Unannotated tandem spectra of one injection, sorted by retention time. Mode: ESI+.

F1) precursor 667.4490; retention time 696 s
(447.2926 37)
(651.7717 40)
(667.4534 999)

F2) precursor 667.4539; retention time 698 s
(157.1052 14)
(389.2522 16)
(452.2794 18)
(554.3756 16)
(583.3953 14)
(651.4425 30)
(651.7714 19)
(652.1082 37)
(667.4521 999)

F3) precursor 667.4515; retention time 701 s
(87.0444 12)
(135.0056 8)
(365.2255 8)
(371.2468 8)
(380.2436 11)
(380.7611 7)
(385.2409 7)
(394.7539 8)
(417.2407 9)
(438.7824 11)
(447.2929 10)
(452.2843 13)
(475.2894 11)
(510.3259 9)
(525.3543 8)
(533.3314 10)
(554.3774 7)
(621.4172 12)
(651.4307 36)
(651.7662 25)
(652.1009 17)
(652.4382 13)
(667.4528 999)

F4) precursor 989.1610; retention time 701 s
(707.4595 25)
(986.0574 23)
(986.1804 27)
(987.6385 27)
(989.1635 999)

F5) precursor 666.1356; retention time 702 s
(117.0916 272)
(186.1229 259)
(233.1752 341)
(380.2507 420)
(389.2507 566)
(394.2508 266)
(409.2676 468)
(447.2991 316)
(452.2907 364)
(467.8146 300)
(475.2900 294)
(496.3319 266)
(496.8374 370)
(510.3271 345)
(510.8346 326)
(525.3514 300)
(533.3301 357)
(554.3834 272)
(636.4388 329)
(649.4222 364)
(651.4331 999)
(651.7662 493)
(652.1125 386)

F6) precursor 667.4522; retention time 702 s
(117.0895 8)
(351.2275 7)
(380.2437 10)
(394.2350 10)
(409.2657 11)
(417.2410 11)
(438.2878 8)
(447.2996 9)
(467.3162 8)
(496.3355 10)
(505.3376 12)
(533.3251 15)
(563.3816 7)
(621.4203 11)
(649.4103 11)
(651.4411 13)
(651.7747 18)
(652.4319 7)
(665.5370 9)
(667.4521 999)

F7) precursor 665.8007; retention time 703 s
(99.0796 307)
(117.0883 348)
(136.0610 297)
(380.2464 358)
(409.2731 432)
(409.7813 287)
(417.2454 290)
(438.2880 381)
(438.7916 354)
(447.2976 327)
(452.7928 442)
(467.3112 368)
(475.2881 277)
(496.8354 378)
(505.3465 466)
(525.3348 348)
(533.3257 324)
(563.3855 361)
(621.4286 381)
(651.4366 915)
(651.7708 999)
(652.1045 517)
(662.4449 270)
(663.4139 391)
(663.4577 358)

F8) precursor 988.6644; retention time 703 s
(765.4961 27)
(986.1863 26)
(988.6626 999)

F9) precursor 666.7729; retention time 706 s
(157.1063 42)
(186.1267 39)
(233.1789 28)
(313.2010 28)
(351.2223 45)
(380.2539 37)
(438.2909 74)
(447.2921 62)
(467.3119 106)
(481.3085 41)
(505.3354 35)
(563.3847 71)
(621.4045 29)
(621.4357 28)
(646.4338 32)
(651.4378 46)
(651.7804 69)
(666.7741 999)

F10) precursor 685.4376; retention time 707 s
(667.4583 11)
(667.7886 14)
(683.4460 16)
(685.4382 999)

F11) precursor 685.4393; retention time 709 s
(685.4381 999)

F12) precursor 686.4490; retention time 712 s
(423.2605 22)
(475.2836 20)
(510.3228 16)
(651.4326 24)
(670.7910 28)
(671.1268 46)
(671.4479 21)
(683.3698 16)
(683.4346 46)
(684.4554 20)
(686.4534 999)

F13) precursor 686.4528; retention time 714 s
(365.2186 16)
(417.2447 14)
(423.2601 19)
(423.7719 14)
(452.8017 15)
(475.2857 22)
(481.8096 21)
(533.2942 16)
(621.4207 16)
(670.7908 31)
(671.1218 64)
(671.4462 27)
(671.7822 21)
(683.4302 22)
(684.3991 15)
(686.4526 999)

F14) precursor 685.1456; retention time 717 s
(117.0919 279)
(394.2473 368)
(409.2649 319)
(409.7785 251)
(417.2470 285)
(452.2823 300)
(467.3180 328)
(559.5146 362)
(560.5311 282)
(568.3721 254)
(670.7816 852)
(671.1149 999)
(671.4533 598)
(671.7927 239)
(683.3548 248)
(683.4391 512)

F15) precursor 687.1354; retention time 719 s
(380.2493 16)
(409.2616 10)
(438.2904 10)
(447.2955 8)
(467.2947 9)
(467.8098 11)
(496.3316 16)
(505.3395 10)
(559.5196 8)
(563.3771 9)
(591.3690 8)
(611.4112 8)
(621.4213 9)
(670.7836 18)
(671.1207 18)
(671.4558 8)
(684.4483 10)
(685.4365 113)
(685.6007 8)
(687.1356 999)

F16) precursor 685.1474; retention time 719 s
(117.0921 346)
(186.1284 339)
(247.8312 378)
(313.1880 292)
(351.2320 429)
(389.2566 386)
(409.2657 310)
(438.2888 461)
(447.3010 371)
(505.3393 274)
(525.3544 353)
(559.5247 368)
(621.4238 317)
(670.7846 451)
(671.1234 541)
(671.4605 407)
(679.4626 332)
(683.4420 999)

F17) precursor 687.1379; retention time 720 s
(117.0923 7)
(175.1349 7)
(409.2760 11)
(437.2918 7)
(438.2878 10)
(447.2888 11)
(467.3114 10)
(467.8124 12)
(496.3262 12)
(525.3446 11)
(670.7925 11)
(671.1131 11)
(671.4514 8)
(679.4662 8)
(683.4435 10)
(685.1105 8)
(685.3564 8)
(685.4406 110)
(687.1361 999)

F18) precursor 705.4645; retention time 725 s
(686.1306 56)
(686.7945 98)
(687.1415 154)
(687.4750 112)
(687.8010 48)
(690.4699 52)
(690.8043 81)
(705.4674 999)

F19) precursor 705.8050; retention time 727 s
(481.3100 47)
(686.8075 53)
(687.1402 68)
(687.4688 54)
(690.1104 40)
(690.4597 64)
(691.1379 24)
(703.5380 43)
(705.8036 999)

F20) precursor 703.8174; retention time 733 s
(533.3265 278)
(534.3353 255)
(591.3766 278)
(690.1343 999)
(690.4664 930)
(690.7992 604)

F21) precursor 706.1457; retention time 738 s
(447.2957 19)
(690.4603 33)
(703.5537 52)
(704.5596 34)
(706.1488 999)

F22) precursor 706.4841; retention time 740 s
(389.2507 15)
(409.2700 21)
(438.2855 22)
(686.4532 14)
(690.4661 22)
(703.5563 33)
(706.4849 999)

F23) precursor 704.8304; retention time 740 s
(389.2581 999)
(690.1282 969)

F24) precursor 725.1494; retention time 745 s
(87.0447 43)
(661.5433 110)
(662.5385 58)
(685.4384 144)
(686.4409 73)
(706.1556 110)
(706.4833 157)
(706.8264 135)
(707.1357 70)
(709.4720 73)
(725.1451 999)

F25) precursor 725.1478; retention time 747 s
(481.8112 26)
(685.4287 47)
(686.4315 40)
(706.1462 99)
(706.4854 87)
(706.8149 70)
(707.1558 34)
(709.4842 30)
(709.8115 58)
(721.4976 28)
(722.4954 28)
(725.1490 999)

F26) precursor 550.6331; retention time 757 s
(549.3370 44)
(550.6293 999)

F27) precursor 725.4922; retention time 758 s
(658.5143 58)
(661.5347 181)
(662.5399 70)
(685.4412 98)
(686.4383 71)
(725.4973 999)

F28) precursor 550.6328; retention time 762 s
(550.6299 999)

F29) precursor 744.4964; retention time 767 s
(725.4943 193)
(725.8362 80)
(726.1625 86)
(741.4442 56)
(744.4940 999)

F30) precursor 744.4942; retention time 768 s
(135.0046 58)
(467.8109 50)
(725.5158 85)
(725.8303 107)
(726.1689 75)
(726.5085 50)
(728.8363 63)
(729.1693 113)
(729.4848 70)
(744.4942 999)

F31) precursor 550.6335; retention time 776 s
(135.0026 37)
(254.2874 35)
(298.3482 44)
(550.6318 999)

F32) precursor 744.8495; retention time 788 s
(744.1676 73)
(744.5114 94)
(744.8416 629)
(745.1781 999)

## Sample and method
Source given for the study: food metagenome
MS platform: maXis
Method: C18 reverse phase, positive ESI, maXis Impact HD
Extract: ethanol-water
Material: food
Project: GFOP - Food - Plate1-26;28
Keywords: Food, Global FoodOmics, GFOP, Beverage
Repository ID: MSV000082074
